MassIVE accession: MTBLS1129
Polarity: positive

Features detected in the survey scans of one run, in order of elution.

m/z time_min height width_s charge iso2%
230.893 0.06 3.6e3 3 - -
282.907 0.09 3.2e3 4 - -
216.086 0.09 3.1e3 4 - -
255.000 0.13 4.4e3 6 - -
271.916 0.13 3.9e3 6 - -
282.910 0.14 2.9e3 4 - -
218.154 0.14 1.2e4 8 1 -
232.927 0.14 6.8e3 3 - -
218.977 0.14 2.7e3 5 - -
220.169 0.15 3.4e3 4 - -
218.151 0.16 1.2e4 7 - -
232.930 0.19 6.7e3 9 - -
291.964 0.19 3.4e3 3 - -
220.166 0.19 3.3e3 3 1 -
216.086 0.19 3.0e3 3 - -
263.932 0.20 2.9e3 9 - -
216.089 0.21 2.7e3 5 - -
147.989 0.24 3.1e3 9 - -
236.989 0.24 3.0e3 4 - -
322.141 0.26 1.8e4 2 - -
301.115 0.26 1.7e4 1 - -
261.140 0.26 1.5e4 1 - -
257.128 0.26 1.4e4 1 - -
303.114 0.26 1.2e4 1 - -
98.962 0.26 1.1e4 2 - -
299.115 0.26 8.4e3 1 - -
156.991 0.26 6.3e3 1 - -
324.136 0.26 6.1e3 2 - -
271.916 0.26 4.7e3 8 - -
230.889 0.26 4.5e3 14 - -
100.957 0.26 4.0e3 2 - -
115.964 0.26 3.4e3 2 - -
263.134 0.26 3.2e3 2 - -
293.121 0.27 1.1e4 3 1 -
287.177 0.27 6.4e3 2 - -
203.480 0.27 5.2e3 1 - -
304.167 0.27 5.1e3 2 - -
85.089 0.27 3.9e3 2 - -
455.238 0.28 4.9e3 3 1 -
308.165 0.29 6.5e3 3 2 -
230.119 0.29 3.0e3 2 - -
313.169 0.29 2.8e3 2 3 -
291.964 0.29 2.8e3 1 - -
369.683 0.30 7.5e3 2 2 -
319.160 0.30 3.9e3 3 2 -
246.790 0.30 3.3e3 2 - -
274.968 0.30 9.5e3 3 - -
275.987 0.30 7.6e3 2 - -
145.008 0.30 6.8e3 1 - -
186.036 0.30 5.3e3 2 - -
318.026 0.30 3.8e3 1 - -
262.959 0.30 2.9e3 3 - -
202.631 0.30 2.8e3 2 - -
207.106 0.30 2.6e3 2 3 -
146.031 0.31 2.2e4 2 - -
151.036 0.31 2.1e4 2 1 14
239.969 0.31 2.0e4 2 - -
82.014 0.31 1.9e4 2 - -
198.941 0.31 1.8e4 2 - -
100.548 0.31 8.6e3 2 - -
178.122 0.31 8.1e3 2 2 -
216.953 0.31 7.5e3 2 - -
341.103 0.31 7.1e3 2 - -
170.047 0.31 5.4e3 2 - -
323.092 0.31 5.1e3 2 - -
186.635 0.31 5.0e3 2 - -
171.044 0.31 4.7e3 2 - -
164.068 0.31 4.6e3 2 - -
177.571 0.31 4.2e3 2 - -
168.566 0.31 4.0e3 2 - -
195.993 0.31 3.2e3 1 - -
73.532 0.31 2.9e3 1 - -
199.613 0.31 2.8e3 2 - -
159.561 0.31 2.8e3 2 - -
83.015 0.31 2.6e3 1 - -
109.076 0.31 2.0e4 2 - -
126.102 0.31 1.4e4 2 - -
95.059 0.31 9.9e3 1 - -
372.261 0.31 5.5e3 2 - -
84.081 0.32 2.0e4 1 - -
316.307 0.32 3.9e3 2 - -
276.157 0.32 2.8e3 1 - -
262.146 0.32 2.6e3 3 - -
288.923 0.32 1.9e4 1 - -
218.151 0.32 8.4e3 3 - -
472.984 0.32 8.3e3 1 - -
337.011 0.32 8.1e3 1 - -
637.307 0.32 4.4e3 1 - -
503.240 0.32 3.4e3 1 - -
420.972 0.33 1.7e4 1 - -
479.005 0.33 1.6e4 1 - -
459.102 0.33 1.3e4 1 - -
630.954 0.33 1.1e4 1 - -
440.871 0.33 1.1e4 1 - -
361.002 0.33 1.1e4 1 - -
209.049 0.33 8.6e3 1 - -
556.950 0.33 7.8e3 1 - -
614.981 0.33 6.9e3 1 - -
424.899 0.33 6.8e3 1 - -
524.836 0.33 5.6e3 1 - -
592.825 0.33 5.1e3 1 - -
508.861 0.33 5.0e3 1 - -
540.810 0.33 4.4e3 1 - -
728.801 0.33 3.0e3 1 - -
698.777 0.33 2.3e4 1 - -
342.862 0.33 2.2e4 1 - -
226.952 0.33 2.2e4 1 - -
480.838 0.33 2.2e4 1 - -
766.762 0.33 2.0e4 1 - -
510.951 0.33 1.9e4 1 - -
326.889 0.33 1.7e4 1 - -
158.965 0.33 1.7e4 1 - -
496.813 0.33 1.6e4 1 - -
834.752 0.33 1.5e4 1 - -
666.827 0.33 1.4e4 1 - -
336.845 0.33 1.4e4 1 - -
371.033 0.33 1.3e4 1 - -
412.850 0.33 1.3e4 1 - -
514.879 0.33 1.3e4 1 - -
200.042 0.33 1.3e4 1 - -
124.923 0.33 1.3e4 1 - -
189.159 0.33 1.2e4 2 - -
734.815 0.33 1.2e4 1 - -
106.950 0.33 1.1e4 1 - -
188.176 0.33 1.1e4 2 - -
291.014 0.33 1.1e4 1 - -
646.930 0.33 1.0e4 2 - -
582.868 0.33 9.0e3 1 - -
430.917 0.33 7.1e3 1 - -
526.926 0.33 6.9e3 1 - -
376.976 0.33 6.1e3 2 - -
310.915 0.33 5.9e3 1 - -
472.824 0.33 5.5e3 1 - -
351.992 0.33 5.4e3 1 - -
171.150 0.33 4.6e3 3 - -
512.951 0.33 3.9e3 1 - -
355.060 0.33 3.7e3 1 - -
653.281 0.33 3.1e3 2 - -
387.008 0.34 1.8e4 1 - -
197.101 0.34 8.5e3 2 - -
179.092 0.34 5.8e3 2 - -
213.076 0.34 1.6e4 2 - -
203.932 0.34 1.5e4 1 - -
196.878 0.34 1.1e4 1 - -
212.853 0.34 6.6e3 1 - -
180.904 0.35 8.0e3 1 - -
164.930 0.35 3.5e3 1 - -
187.958 0.35 2.8e3 2 - -
110.071 0.35 2.2e4 1 - -
642.931 0.35 1.4e4 1 - -
280.095 0.35 1.3e4 1 - -
399.146 0.35 1.2e4 1 1 -
278.987 0.35 9.0e3 1 - -
350.930 0.35 8.6e3 1 - -
263.015 0.35 8.6e3 2 - -
189.136 0.35 8.0e3 1 - -
353.055 0.35 7.3e3 1 - -
374.098 0.35 7.1e3 1 - -
468.891 0.35 6.7e3 2 - -
259.114 0.35 6.3e3 2 - -
169.059 0.35 5.9e3 1 - -
481.954 0.35 5.5e3 1 - -
398.033 0.35 5.3e3 2 - -
246.183 0.35 4.7e3 1 - -
151.048 0.35 4.5e3 1 - -
157.108 0.35 4.4e3 2 - -
599.920 0.35 4.3e3 2 - -
443.299 0.35 3.8e3 1 - -
496.934 0.35 3.2e3 2 - -
162.954 0.35 3.0e3 1 - -
346.211 0.35 2.9e3 1 - -
615.323 0.35 2.7e3 1 - -
435.989 0.36 1.6e4 1 - -
420.016 0.36 1.4e4 1 - -
457.975 0.36 1.4e4 1 - -
414.002 0.36 1.3e4 2 - -
137.071 0.36 1.2e4 2 - -
430.009 0.36 1.1e4 1 - -
442.003 0.36 9.8e3 1 - -
305.920 0.36 8.1e3 2 - -
451.993 0.36 7.5e3 1 - -
304.162 0.36 7.3e3 2 - -
523.047 0.36 6.3e3 1 - -
467.971 0.36 6.2e3 1 - -
331.199 0.36 6.1e3 1 - -
288.986 0.36 5.7e3 1 - -
152.033 0.36 5.6e3 2 - -
320.977 0.36 5.1e3 3 - -
289.947 0.36 4.1e3 2 - -
305.004 0.36 4.1e3 3 - -
539.028 0.36 3.9e3 1 - -
386.964 0.36 3.8e3 2 - -
437.988 0.36 3.7e3 2 - -
391.198 0.36 3.5e3 1 - -
332.199 0.36 3.2e3 2 - -
404.222 0.36 2.6e3 3 - -
159.076 0.36 2.3e4 2 - -
511.099 0.36 2.1e4 2 - -
283.020 0.36 2.1e4 2 - -
298.995 0.36 9.8e3 2 - -
527.075 0.36 9.5e3 1 - -
102.055 0.36 8.8e3 1 - -
315.204 0.36 8.3e3 3 - -
276.157 0.36 7.7e3 3 - -
221.187 0.36 6.6e3 2 - -
340.022 0.36 4.7e3 2 - -
446.900 0.36 3.8e3 1 - -
417.248 0.36 3.1e3 3 - -
315.005 0.36 2.9e3 2 - -
549.056 0.36 2.7e3 1 - -
504.184 0.36 2.6e3 1 - -
255.065 0.37 1.0e4 2 - -
284.081 0.37 6.7e3 2 - -
324.049 0.37 6.6e3 2 - -
192.026 0.37 5.8e3 3 - -
235.021 0.37 3.7e3 2 - -
207.997 0.37 3.4e3 2 - -
293.020 0.37 3.0e3 2 - -
425.879 0.37 2.7e3 2 - -
441.851 0.37 2.6e3 2 - -
114.066 0.37 8.0e3 2 - -
419.863 0.37 2.7e3 2 - -
171.151 0.38 1.8e4 2 - -
332.098 0.38 9.3e3 2 - -
274.093 0.38 7.0e3 2 - -
138.055 0.38 6.8e3 2 - -
320.231 0.38 4.5e3 1 - -
260.172 0.38 3.4e3 2 - -
381.962 0.38 2.7e3 3 - -
102.091 0.38 1.9e4 1 - -
329.194 0.38 5.2e3 2 - -
228.978 0.38 4.6e3 3 - -
269.237 0.38 4.4e3 2 - -
471.330 0.38 4.3e3 2 - -
347.205 0.38 3.7e3 2 - -
543.137 0.38 3.4e3 2 - -
450.162 0.38 3.1e3 2 - -
345.215 0.39 2.3e4 2 1 -
247.044 0.39 1.1e4 3 1 -
369.253 0.39 1.1e4 2 - -
851.272 0.39 1.1e4 2 1 -
546.301 0.39 1.0e4 1 - -
317.196 0.39 9.0e3 2 1 -
363.190 0.39 6.8e3 2 - -
374.220 0.39 6.4e3 2 - -
867.241 0.39 6.1e3 2 1 -
375.222 0.39 4.1e3 3 - -
357.251 0.39 3.9e3 3 - -
402.240 0.39 3.7e3 2 - -
359.204 0.39 3.5e3 2 - -
488.262 0.39 3.3e3 2 - -
174.113 0.39 2.9e3 1 - -
371.116 0.39 2.6e3 2 - -
343.211 0.40 2.3e4 2 1 -
188.130 0.40 2.1e4 2 - -
361.187 0.40 1.8e4 2 - -
272.173 0.40 1.7e4 1 - -
428.288 0.40 1.4e4 2 - -
277.103 0.40 1.4e4 2 - -
327.070 0.40 1.4e4 2 1 -
112.050 0.40 1.3e4 2 - -
348.072 0.40 1.3e4 2 - -
176.126 0.40 9.4e3 4 1 -
542.367 0.40 9.3e3 1 - -
346.042 0.40 9.1e3 2 - -
186.111 0.40 8.8e3 2 - -
360.225 0.40 8.1e3 1 - -
324.057 0.40 7.9e3 2 - -
362.012 0.40 6.6e3 3 - -
339.072 0.40 6.6e3 2 - -
541.301 0.40 6.4e3 2 - -
483.297 0.40 6.0e3 1 - -
373.221 0.40 5.6e3 2 - -
386.242 0.40 5.4e3 2 - -
461.272 0.40 5.4e3 1 1 -
136.062 0.40 5.3e3 2 - -
416.251 0.40 5.0e3 1 - -
331.208 0.40 4.6e3 1 - -
231.098 0.40 4.6e3 2 - -
259.094 0.40 4.6e3 2 - -
271.690 0.40 4.1e3 2 - -
194.049 0.40 4.1e3 2 - -
88.022 0.40 4.0e3 2 - -
187.109 0.40 3.8e3 2 - -
315.058 0.40 3.6e3 2 - -
388.232 0.40 3.5e3 1 - -
385.133 0.40 3.2e3 2 - -
358.702 0.40 3.1e3 2 - -
293.946 0.40 3.1e3 2 - -
585.353 0.40 3.0e3 1 - -
530.296 0.40 2.7e3 1 - -
152.056 0.40 2.7e3 2 - -
473.278 0.40 2.6e3 1 - -
238.039 0.40 2.6e3 3 - -
303.204 0.40 2.6e3 2 - -
192.160 0.40 1.2e4 2 1 -
172.134 0.40 9.0e3 2 - -
405.210 0.40 5.8e3 2 - -
189.129 0.40 5.8e3 2 - -
273.653 0.40 5.7e3 2 - -
275.936 0.40 4.9e3 3 - -
179.991 0.40 3.8e3 9 - -
234.908 0.40 3.0e3 5 - -
146.027 0.41 1.0e4 2 - -
192.032 0.41 6.8e3 2 - -
145.051 0.41 5.5e3 2 - -
193.931 0.41 6.1e3 8 - -
161.980 0.41 5.6e3 4 1 -
223.965 0.41 3.9e3 5 - -
207.986 0.41 3.3e3 7 - -
261.948 0.41 2.9e3 5 - -
136.932 0.42 1.7e4 9 - -
161.982 0.42 5.2e3 8 - -
147.114 0.42 3.7e3 6 - -
172.957 0.42 3.3e3 3 - -
254.011 0.42 3.2e3 3 - -
131.930 0.42 2.7e3 7 - -
292.199 0.42 4.3e3 4 - -
233.915 0.42 2.9e3 8 - -
204.997 0.43 1.2e4 7 - -
218.151 0.43 4.5e3 5 - -
229.155 0.43 3.7e3 5 - -
189.018 0.43 2.6e3 7 - -
141.003 0.43 5.3e3 3 - -
218.154 0.43 4.4e3 4 - -
112.007 0.43 3.4e3 7 - -
203.224 0.44 1.7e4 7 1 -
266.892 0.44 2.7e3 6 - -
236.073 0.44 1.3e4 9 - -
218.983 0.45 9.5e3 7 - -
112.112 0.45 3.3e3 7 - -
195.970 0.46 2.1e4 9 - -
113.034 0.46 3.0e3 3 - -
129.138 0.47 5.3e3 7 - -
236.995 0.47 4.0e3 5 - -
270.952 0.47 4.0e3 5 - -
169.042 0.47 3.2e3 4 - -
169.046 0.47 3.5e3 4 - -
172.977 0.47 2.9e3 3 - -
232.013 0.48 6.3e3 3 - -
223.965 0.48 3.5e3 4 - -
218.154 0.49 4.2e3 2 - -
123.040 0.49 6.4e3 7 - -
214.918 0.51 1.1e4 6 - -
325.925 0.51 2.8e3 5 - -
159.968 0.51 9.8e3 6 - -
156.043 0.51 7.5e3 7 - -
187.058 0.51 6.7e3 5 - -
140.067 0.51 4.0e3 3 - -
266.888 0.51 2.7e3 2 - -
290.946 0.51 2.6e3 3 - -
192.033 0.52 5.4e3 2 - -
220.026 0.52 3.9e3 3 - -
255.945 0.52 3.8e3 7 - -
257.979 0.52 3.4e3 4 - -
108.536 0.52 2.8e3 7 - -
258.133 0.52 2.8e3 4 - -
182.985 0.52 2.7e3 8 - -
194.154 0.52 1.2e4 1 - -
88.023 0.52 9.6e3 1 - -
280.096 0.52 8.3e3 2 - -
77.038 0.52 8.0e3 1 - -
151.035 0.52 5.8e3 2 - -
291.968 0.52 2.6e3 2 - -
277.103 0.53 1.1e4 2 - -
188.129 0.53 3.1e3 2 - -
202.038 0.53 1.1e4 2 - -
160.134 0.53 1.0e4 2 - -
136.060 0.53 4.1e3 2 - -
196.984 0.54 8.2e3 2 - -
339.069 0.54 8.1e3 2 1 -
273.653 0.54 4.7e3 2 - -
434.116 0.54 4.6e3 2 - -
266.073 0.54 1.7e4 1 - -
327.067 0.54 1.6e4 1 1 7
112.050 0.54 1.6e4 2 - -
361.183 0.54 1.6e4 2 - -
186.112 0.54 1.3e4 1 - -
205.100 0.54 9.4e3 1 - -
282.047 0.54 8.2e3 1 - -
368.991 0.54 6.1e3 2 - -
346.038 0.54 5.2e3 2 - -
272.169 0.54 3.9e3 3 - -
515.143 0.54 2.7e3 2 - -
192.159 0.55 8.2e3 2 1 -
362.008 0.55 5.4e3 3 - -
152.001 0.55 1.5e4 3 - -
226.961 0.55 1.4e4 3 - -
201.007 0.55 1.4e4 2 - -
234.028 0.55 1.1e4 2 - -
247.057 0.55 1.1e4 3 - -
309.049 0.55 1.0e4 2 - -
154.034 0.55 4.9e3 3 - -
353.012 0.55 3.4e3 2 - -
223.008 0.55 3.4e3 3 - -
408.973 0.55 3.3e3 2 - -
260.043 0.55 3.3e3 2 - -
244.971 0.55 2.7e3 2 - -
211.037 0.55 2.7e3 2 - -
113.964 0.56 2.3e4 36 1 5
